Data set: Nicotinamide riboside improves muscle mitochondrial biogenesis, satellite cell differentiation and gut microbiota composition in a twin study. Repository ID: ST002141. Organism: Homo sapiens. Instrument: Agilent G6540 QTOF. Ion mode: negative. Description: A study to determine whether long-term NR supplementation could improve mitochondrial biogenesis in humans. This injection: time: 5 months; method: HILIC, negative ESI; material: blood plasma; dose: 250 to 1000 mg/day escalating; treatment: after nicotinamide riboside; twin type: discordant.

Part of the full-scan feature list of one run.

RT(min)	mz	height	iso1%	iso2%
0.13	392.986	1.6e3	-	-
0.20	444.992	1.7e3	-	-
0.26	344.984	1.9e3	-	-
0.38	294.984	2.4e3	-	-
0.39	1205.238	2.8e3	-	-
0.40	1473.276	4.4e3	-	-
0.41	1149.240	5.7e4	38	7
0.41	1213.252	4.7e4	40	-
0.41	1277.264	3.8e4	44	-
0.41	1341.277	3.2e4	50	11
0.41	1405.290	2.8e4	46	-
0.41	1469.302	2.3e4	47	-
0.41	1533.314	1.8e4	55	15
0.41	1597.327	1.3e4	56	-
0.41	1281.238	5.1e3	-	-
0.41	1255.264	4.1e3	-	-
0.41	1319.275	3.9e3	-	-
0.41	1383.290	3.0e3	-	-
0.42	765.166	2.3e5	23	3
0.42	701.154	2.3e5	21	2
0.42	829.179	1.9e5	25	4
0.42	637.142	1.8e5	19	2
0.42	893.191	1.5e5	28	4
0.42	957.203	1.1e5	31	6
0.42	1021.215	8.5e4	33	6
0.42	1085.227	6.7e4	35	7
0.42	871.190	1.5e4	-	-
0.42	935.202	1.2e4	38	-
0.42	999.215	9.8e3	-	-
0.42	769.139	9.8e3	-	-
0.42	793.193	8.8e3	-	-
0.42	729.183	8.2e3	-	-
0.42	857.206	8.1e3	-	-
0.42	763.149	7.7e3	-	-
0.42	827.162	7.5e3	-	-
0.42	665.170	7.2e3	-	-
0.42	1063.228	6.8e3	-	-
0.42	699.137	6.4e3	-	-
0.42	921.217	6.2e3	-	-
0.42	955.187	5.6e3	-	-
